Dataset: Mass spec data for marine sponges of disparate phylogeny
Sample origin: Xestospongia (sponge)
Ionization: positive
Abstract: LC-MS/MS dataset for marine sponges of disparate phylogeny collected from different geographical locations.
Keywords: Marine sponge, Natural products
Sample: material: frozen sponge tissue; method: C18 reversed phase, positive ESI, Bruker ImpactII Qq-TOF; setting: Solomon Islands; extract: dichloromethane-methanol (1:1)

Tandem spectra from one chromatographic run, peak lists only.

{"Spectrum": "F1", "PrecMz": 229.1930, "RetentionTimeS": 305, "mz": [81.0699,84.0807,95.0857,96.0808,110.0964,122.0965,152.1433,166.1589,194.1719,194.1896,201.1797,206.1900,208.1874,209.1947,210.1850,222.1848,223.1920,229.1926], "intensity": [4,3,4,15,5,3,3,3,8,5,3,8,34,4,4,100,17,25]}

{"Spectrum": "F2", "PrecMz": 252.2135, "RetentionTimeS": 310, "mz": [96.0809,110.0963,215.1775,222.1851,224.2001,236.2004,237.2046,238.1984,243.2075,244.1984,245.2051,248.2003,250.1981,252.2127], "intensity": [8,3,3,2,3,100,8,3,7,9,8,3,3,21]}

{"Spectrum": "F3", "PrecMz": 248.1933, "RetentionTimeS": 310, "mz": [96.0808,110.0964,194.1720,206.1900,208.1874,210.1847,215.1951,220.2059,222.1850,224.2005,229.1927,230.2004,231.1906,236.2005,237.2075,238.1984,246.2112,248.1935], "intensity": [13,4,3,3,7,2,3,3,8,4,3,100,30,10,29,13,28,10]}

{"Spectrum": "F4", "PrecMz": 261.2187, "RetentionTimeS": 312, "mz": [96.0808,110.0962,122.0968,222.1857,224.2005,236.2006,243.2065,244.1982,245.2060,246.2080,250.2142,251.2060,252.2119,252.7145,253.2039,258.7115,259.2044,261.2180], "intensity": [11,5,3,3,3,14,4,13,100,7,6,22,9,3,6,3,19,33]}

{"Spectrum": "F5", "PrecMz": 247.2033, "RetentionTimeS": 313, "mz": [96.0808,110.0964,136.1119,194.1718,194.1885,206.1901,208.1875,210.1850,222.1850,229.1928,230.2005,231.1903,232.1937,236.2005,237.2072,238.1996,245.2058,247.2031], "intensity": [18,4,3,13,5,10,37,3,26,3,44,100,6,47,14,3,52,33]}

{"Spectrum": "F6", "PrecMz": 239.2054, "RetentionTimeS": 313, "mz": [81.0700,95.0857,96.0810,110.0964,194.1900,206.1903,209.1779,210.1850,222.1851,223.1925,224.2001,228.2029,229.1928,230.2003,231.1910,236.2007,237.2074,239.2050], "intensity": [2,2,11,4,3,3,3,2,7,12,4,4,18,43,7,8,100,23]}

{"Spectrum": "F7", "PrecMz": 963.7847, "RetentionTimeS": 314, "mz": [459.3940,460.3980,461.3732,462.3767,463.3801,471.3946,473.4095,474.4136,475.3885,489.4048,490.4069,491.4195,492.4231,493.3984,494.4021,495.4038], "intensity": [15,5,56,17,3,4,11,4,5,13,6,18,6,100,31,5]}

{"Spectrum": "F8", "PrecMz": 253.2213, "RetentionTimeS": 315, "mz": [96.0809,110.0965,215.1953,220.2059,224.2006,236.2007,237.2084,238.2002,243.2085,244.1991,245.2056,251.2061,253.2178], "intensity": [7,2,3,2,3,9,100,11,11,4,4,3,7]}

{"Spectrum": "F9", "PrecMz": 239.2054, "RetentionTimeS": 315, "mz": [95.0855,96.0808,110.0964,194.1901,206.1900,208.1876,210.1850,215.1953,222.1851,223.1927,224.2000,228.2028,229.1928,230.2002,231.1904,236.2009,237.2080,239.2053], "intensity": [3,12,4,5,4,3,3,6,8,17,5,3,23,31,10,6,100,37]}

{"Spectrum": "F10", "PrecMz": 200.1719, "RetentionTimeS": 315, "mz": [96.0808,107.0729,120.0805,132.0806,134.0966,137.0592,200.1718], "intensity": [3,3,2,2,4,2,100]}

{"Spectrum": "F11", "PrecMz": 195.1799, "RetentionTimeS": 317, "mz": [79.0542,81.0702,91.0543,93.0699,95.0857,96.0811,110.0960,187.1686,195.1797], "intensity": [3,3,3,3,3,5,3,10,100]}

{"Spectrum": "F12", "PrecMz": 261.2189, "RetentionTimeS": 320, "mz": [96.0808,110.0966,136.1118,208.1692,222.1853,224.2011,236.2005,243.2072,244.1978,245.2056,246.2081,251.2056,252.2120,252.7146,253.2035,259.2037,259.7155,261.2180], "intensity": [7,2,2,2,2,2,12,4,4,100,6,14,6,3,2,9,3,23]}

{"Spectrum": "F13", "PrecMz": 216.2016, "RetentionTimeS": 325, "mz": [95.0848,96.0810,110.0959,194.1903,208.1876,209.1764,209.1960,210.1841,210.2039,214.1872,216.2023], "intensity": [7,26,8,15,13,12,11,12,8,71,100]}

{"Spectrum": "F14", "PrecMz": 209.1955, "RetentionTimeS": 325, "mz": [96.0811,110.0962,152.0569,202.1875,207.1800,209.1952], "intensity": [13,5,6,13,6,100]}

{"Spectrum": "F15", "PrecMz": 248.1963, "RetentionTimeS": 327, "mz": [96.0809,110.0963,194.1720,194.1895,206.1901,208.1873,220.2058,222.1847,224.2003,229.1927,230.2003,231.1901,236.2006,237.2077,238.1984,239.1888,246.2128,248.1931], "intensity": [17,5,6,7,7,13,4,12,6,4,57,60,6,52,22,5,100,24]}

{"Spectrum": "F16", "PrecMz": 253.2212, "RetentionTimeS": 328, "mz": [96.0808,110.0963,136.1118,164.1430,208.2059,220.2057,224.2004,236.2003,237.2079,238.2118,243.2080,244.2155,245.2057,250.2160,251.2067,253.2208], "intensity": [11,3,2,2,3,4,4,14,100,8,12,18,15,2,3,68]}

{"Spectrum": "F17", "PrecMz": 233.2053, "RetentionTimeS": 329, "mz": [81.0702,95.0853,96.0809,110.0964,194.1902,201.1977,206.1902,208.1876,208.2035,209.1950,210.1852,215.1953,222.1851,223.1926,224.2002,230.2005,231.2065,233.2051], "intensity": [3,4,14,5,4,4,3,9,4,4,5,6,25,20,10,5,100,18]}

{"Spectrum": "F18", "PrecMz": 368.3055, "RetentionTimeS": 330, "mz": [182.1902,183.1936,368.3058], "intensity": [100,13,24]}

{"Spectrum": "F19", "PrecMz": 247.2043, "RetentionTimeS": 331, "mz": [81.0702,95.0856,96.0810,110.0966,194.1897,208.1880,208.2056,220.2059,222.2032,224.2009,230.2005,231.1936,236.2005,237.2078,238.1990,244.2161,245.2062,247.2038], "intensity": [2,2,9,3,2,4,3,3,8,2,44,3,32,18,5,2,100,11]}

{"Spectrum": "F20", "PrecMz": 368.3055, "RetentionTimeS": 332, "mz": [182.1900,183.1937,368.3054], "intensity": [100,13,24]}

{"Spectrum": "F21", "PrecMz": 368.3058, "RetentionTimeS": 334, "mz": [182.1901,183.1936,224.2011,368.3054], "intensity": [100,14,2,22]}

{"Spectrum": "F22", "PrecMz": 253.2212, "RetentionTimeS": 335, "mz": [95.0854,96.0810,110.0965,196.1694,208.2059,215.1948,216.1850,220.2054,224.2004,236.2005,237.2082,238.1997,243.2088,244.2157,245.2060,250.2166,251.2069,253.2209], "intensity": [2,11,3,2,4,3,5,5,3,8,100,16,8,14,12,2,6,55]}

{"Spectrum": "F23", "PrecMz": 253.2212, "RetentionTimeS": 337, "mz": [81.0701,95.0856,96.0811,110.0969,178.1590,208.2057,220.2058,222.1850,222.2211,224.2005,236.2007,237.2083,238.2099,243.2084,244.2159,245.2063,251.2209,253.2212], "intensity": [2,3,10,3,2,4,5,3,2,3,8,100,8,9,25,9,6,62]}

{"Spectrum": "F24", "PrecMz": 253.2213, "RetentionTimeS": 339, "mz": [70.0653,95.0857,96.0808,110.0967,196.1693,208.2057,220.2058,224.2002,236.2004,237.2083,238.2116,243.2084,244.2159,245.2061,250.2165,250.7171,251.2228,253.2211], "intensity": [2,3,11,3,2,5,4,4,10,100,8,8,23,8,2,3,15,56]}

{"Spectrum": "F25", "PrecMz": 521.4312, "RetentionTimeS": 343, "mz": [236.2008,473.4092,475.4248,476.4280,477.4314,521.4303], "intensity": [3,4,100,34,6,10]}

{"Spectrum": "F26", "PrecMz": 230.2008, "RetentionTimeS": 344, "mz": [70.0653,81.0700,84.0808,95.0855,96.0808,110.0963,180.1741,194.1898,195.1795,196.1692,206.1899,208.2054,209.1950,210.1849,222.1848,223.1924,224.1978,230.2001], "intensity": [4,4,4,5,17,4,3,13,10,9,7,15,40,17,4,100,5,18]}

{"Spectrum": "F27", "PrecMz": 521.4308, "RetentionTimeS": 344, "mz": [236.2002,473.4094,475.4246,476.4280,477.4315,521.4303], "intensity": [3,5,100,33,5,10]}

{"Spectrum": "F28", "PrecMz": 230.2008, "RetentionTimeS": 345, "mz": [70.0653,81.0699,84.0808,95.0856,96.0808,110.0965,166.1586,194.1901,195.1797,196.1693,206.1900,208.2055,209.1952,210.1850,222.1847,223.1924,224.1980,230.2001], "intensity": [3,4,4,4,14,4,3,11,8,7,6,12,34,14,5,100,4,19]}

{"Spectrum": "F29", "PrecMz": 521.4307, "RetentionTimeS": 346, "mz": [236.2002,473.4091,474.4135,475.4247,476.4280,477.4309,521.4305], "intensity": [3,8,3,100,33,6,11]}

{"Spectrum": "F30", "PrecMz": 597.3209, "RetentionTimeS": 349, "mz": [118.0862,443.3632,461.3732,462.3766,479.3838,480.3870,481.3907], "intensity": [7,4,11,3,100,31,4]}

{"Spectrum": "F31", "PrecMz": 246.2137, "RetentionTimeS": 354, "mz": [70.0651,81.0698,95.0857,96.0809,110.0966,194.1896,208.2048,209.1954,216.1847,222.2031,223.2114,224.2006,230.2006,236.2006,237.2080,238.2148,244.2159,246.2133], "intensity": [2,3,3,10,4,4,3,5,3,3,4,3,7,17,21,4,100,89]}

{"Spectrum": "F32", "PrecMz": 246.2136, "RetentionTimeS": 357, "mz": [81.0702,96.0808,110.0964,194.1897,206.1898,208.2058,209.1950,222.2029,222.2206,223.2107,224.2004,228.1842,230.2002,236.2005,237.2079,238.2134,244.2157,246.2130], "intensity": [3,11,4,5,3,4,3,3,3,5,3,3,5,20,26,4,100,93]}

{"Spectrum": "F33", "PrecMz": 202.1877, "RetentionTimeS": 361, "mz": [79.0542,96.0808,110.0966,137.0589,158.9613,194.1763,198.1538,202.1878], "intensity": [4,9,5,5,6,7,5,100]}

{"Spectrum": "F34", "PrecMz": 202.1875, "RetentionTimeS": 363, "mz": [79.0547,81.0703,91.0542,95.0856,96.0807,110.0968,137.0589,173.1525,194.1765,198.1541,202.1874], "intensity": [4,3,3,4,6,3,3,4,9,5,100]}

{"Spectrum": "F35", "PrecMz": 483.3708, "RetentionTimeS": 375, "mz": [222.1850,224.2007,236.2012,444.3656,447.3941,448.3976,449.4006,480.3872,481.3915,483.3692], "intensity": [4,5,3,3,100,26,5,9,3,4]}

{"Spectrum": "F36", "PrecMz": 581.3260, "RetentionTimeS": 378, "mz": [118.0863,445.3789,446.3817,461.4095,463.3887,464.3922,465.3961], "intensity": [4,12,3,4,100,29,5]}

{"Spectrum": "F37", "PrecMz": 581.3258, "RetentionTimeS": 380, "mz": [118.0862,445.3783,446.3819,461.4099,462.4138,463.3887,464.3918,465.3958], "intensity": [4,13,3,20,7,100,30,5]}

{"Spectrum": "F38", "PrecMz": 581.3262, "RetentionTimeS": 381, "mz": [118.0860,445.3787,446.3819,461.4095,462.4129,463.3890,464.3925,465.3958], "intensity": [5,14,4,84,29,100,29,5]}

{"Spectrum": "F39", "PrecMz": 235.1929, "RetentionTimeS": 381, "mz": [70.0652,95.0856,96.0810,106.0652,190.1589,194.1902,195.1932,196.1698,197.1727,208.2052,209.1962,210.1971,211.1883,223.1921,224.1959,232.1985,233.2011,235.1927], "intensity": [4,5,10,5,5,8,7,5,5,4,8,14,5,13,44,15,100,8]}

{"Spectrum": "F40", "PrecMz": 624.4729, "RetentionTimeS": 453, "mz": [331.2740,331.9541,345.2903,393.9715,413.9767,415.9732,454.3920,455.9878,472.4024,473.4076,474.4113,475.9937,477.9899,540.0059,558.0168,622.0290,624.4731], "intensity": [2,3,2,4,3,2,3,3,22,11,2,4,6,10,4,100,33]}

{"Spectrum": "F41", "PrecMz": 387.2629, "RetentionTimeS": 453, "mz": [106.0652,120.0805,171.1329,172.1404,190.1589,234.1850,235.1928,236.1982,301.7073,302.2103,302.7141,303.2172,310.2208,310.7223,311.2282,311.7300,312.2326,312.7387], "intensity": [7,5,10,31,9,61,100,14,7,5,16,6,29,16,60,31,7,5]}

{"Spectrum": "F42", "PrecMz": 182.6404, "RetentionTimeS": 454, "mz": [113.0646,115.0540], "intensity": [49,100]}

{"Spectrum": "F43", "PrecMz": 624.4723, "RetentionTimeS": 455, "mz": [331.9535,393.9701,413.9769,415.9723,455.9884,472.4020,473.4064,475.9931,477.9893,540.0056,558.0169,622.0287,624.4738], "intensity": [2,5,3,2,4,13,6,4,5,10,4,100,17]}

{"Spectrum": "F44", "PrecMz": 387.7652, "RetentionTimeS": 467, "mz": [106.0650,171.1327,172.1407,190.1594,198.1572,200.1720,234.1852,235.1927,236.1986,301.7071,302.2089,302.7154,303.2167,310.2204,310.7223,311.2281,311.7298,312.2332], "intensity": [4,9,25,4,3,7,63,100,10,8,4,12,5,24,9,52,26,6]}

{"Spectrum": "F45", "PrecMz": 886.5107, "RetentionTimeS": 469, "mz": [126.0550,138.0548,144.0656,168.0652,186.0760,187.0798,204.0867,205.0907,282.2799,300.2906,318.3007,319.3039,366.1402,396.3115,407.3282,425.3377,426.3382,886.5124], "intensity": [31,34,13,25,47,4,100,9,3,6,20,5,7,5,7,22,6,68]}

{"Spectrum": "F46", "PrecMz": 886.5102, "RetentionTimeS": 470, "mz": [126.0549,138.0551,144.0660,168.0658,186.0762,204.0867,205.0901,300.2888,318.3008,319.3048,366.1393,396.3112,407.3283,425.3381,886.5126], "intensity": [33,28,11,25,48,100,7,8,24,5,6,5,6,22,70]}

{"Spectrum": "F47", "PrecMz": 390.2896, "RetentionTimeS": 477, "mz": [171.1331,172.1403,183.0914,185.1072,190.1589,192.1746,234.1862,235.1929,236.1973,241.1926,242.2006,302.7150,303.2171,303.7186,311.2286,311.7303,312.2311,390.2902], "intensity": [10,35,21,12,18,37,8,100,40,13,11,8,22,10,14,44,16,13]}

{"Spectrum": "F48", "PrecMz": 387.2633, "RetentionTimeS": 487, "mz": [106.0649,171.1331,172.1406,190.1587,200.1723,234.1854,235.1928,236.1985,302.7145,303.2174,311.2286,311.7302,312.2336,312.7371,385.3994], "intensity": [4,6,18,5,4,10,100,11,11,4,38,21,5,2,2]}

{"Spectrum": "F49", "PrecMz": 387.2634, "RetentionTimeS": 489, "mz": [106.0651,171.1323,172.1401,190.1590,200.1723,218.1900,234.1854,235.1929,236.1980,302.7151,303.2185,310.2218,311.2285,311.7303,312.2336,379.3111], "intensity": [4,5,17,8,6,3,7,100,10,7,3,4,35,19,6,4]}

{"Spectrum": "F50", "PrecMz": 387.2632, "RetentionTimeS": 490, "mz": [92.0489,106.0652,115.0862,120.0800,171.1327,172.1407,190.1590,200.1717,204.1754,234.1852,235.1930,236.1988,302.7155,303.2181,311.2286,311.7303,312.2333,379.3102], "intensity": [4,5,3,3,6,16,8,7,3,7,100,14,10,5,39,17,8,6]}

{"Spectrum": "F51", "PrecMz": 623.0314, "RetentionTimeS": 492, "mz": [125.9914,269.9369,287.9464,289.9431,329.9576,331.9536,351.9610,373.9642,393.9711,413.9779,415.9720,455.9878,475.9943,477.9897,540.0067,541.0101,558.0176,623.0331], "intensity": [7,13,7,10,7,16,12,8,31,19,20,19,26,38,77,8,33,100]}

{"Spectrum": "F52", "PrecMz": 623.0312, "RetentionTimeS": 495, "mz": [125.9913,269.9352,289.9429,291.9407,331.9543,351.9597,393.9707,395.9657,413.9781,415.9728,455.9880,457.9845,475.9947,477.9903,540.0073,541.0082,558.0180,623.0327], "intensity": [9,9,12,7,15,16,30,7,19,16,28,9,22,42,78,10,31,100]}

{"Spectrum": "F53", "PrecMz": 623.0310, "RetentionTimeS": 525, "mz": [125.9912,269.9371,289.9429,291.9381,331.9529,351.9609,353.9550,393.9708,413.9760,415.9731,455.9875,457.9828,475.9943,477.9896,540.0069,541.0089,558.0172,623.0322], "intensity": [7,8,13,7,16,15,9,27,23,15,24,9,25,37,82,11,31,100]}

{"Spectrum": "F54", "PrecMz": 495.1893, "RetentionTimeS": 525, "mz": [83.0490,86.0967,124.9999,127.0152,181.0259,184.0732,185.0750,189.0314,195.0413,439.1282,495.1913], "intensity": [7,6,8,6,10,100,6,4,15,10,39]}

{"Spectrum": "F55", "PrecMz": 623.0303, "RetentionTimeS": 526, "mz": [269.9361,289.9418,290.9273,291.9398,329.9569,331.9541,351.9597,353.9559,393.9713,413.9783,415.9731,455.9886,475.9944,477.9905,540.0062,541.0078,558.0176,623.0334], "intensity": [8,10,7,6,6,16,12,7,31,18,17,25,26,39,85,10,27,100]}

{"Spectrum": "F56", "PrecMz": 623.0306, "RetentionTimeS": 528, "mz": [269.9369,289.9431,290.9273,291.9390,331.9550,333.9488,351.9604,393.9708,413.9777,415.9717,455.9884,457.9852,475.9939,477.9891,540.0062,541.0101,558.0161,623.0324], "intensity": [7,10,7,8,16,7,10,26,18,17,21,8,26,36,80,10,28,100]}

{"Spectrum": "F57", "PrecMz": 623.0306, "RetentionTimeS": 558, "mz": [125.9913,269.9373,289.9435,291.9381,331.9538,351.9611,393.9713,395.9669,413.9776,415.9730,455.9888,457.9840,475.9947,477.9906,540.0070,541.0094,558.0171,623.0325], "intensity": [7,8,10,7,22,13,32,7,19,19,28,10,30,42,86,10,30,100]}

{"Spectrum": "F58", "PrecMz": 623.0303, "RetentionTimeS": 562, "mz": [125.9913,269.9377,289.9435,290.9278,311.9468,329.9580,331.9541,351.9603,393.9707,413.9767,415.9725,455.9879,475.9936,477.9898,540.0065,541.0094,558.0172,623.0323], "intensity": [9,10,14,9,8,8,19,13,38,26,19,30,32,45,93,10,37,100]}

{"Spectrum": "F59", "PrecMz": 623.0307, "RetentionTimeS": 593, "mz": [269.9366,289.9430,291.9388,331.9531,333.9506,351.9594,353.9543,393.9701,413.9780,415.9721,455.9875,457.9829,475.9933,477.9897,540.0062,541.0085,558.0164,623.0319], "intensity": [6,8,6,13,6,12,6,26,16,19,20,7,24,33,77,8,32,100]}

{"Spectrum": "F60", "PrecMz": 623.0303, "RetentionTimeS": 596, "mz": [269.9375,289.9431,290.9267,291.9388,331.9539,351.9595,353.9561,393.9704,413.9770,415.9729,455.9878,457.9836,475.9935,477.9898,540.0057,541.0100,558.0170,623.0328], "intensity": [7,12,8,8,24,13,7,35,23,19,27,10,31,45,99,12,37,100]}
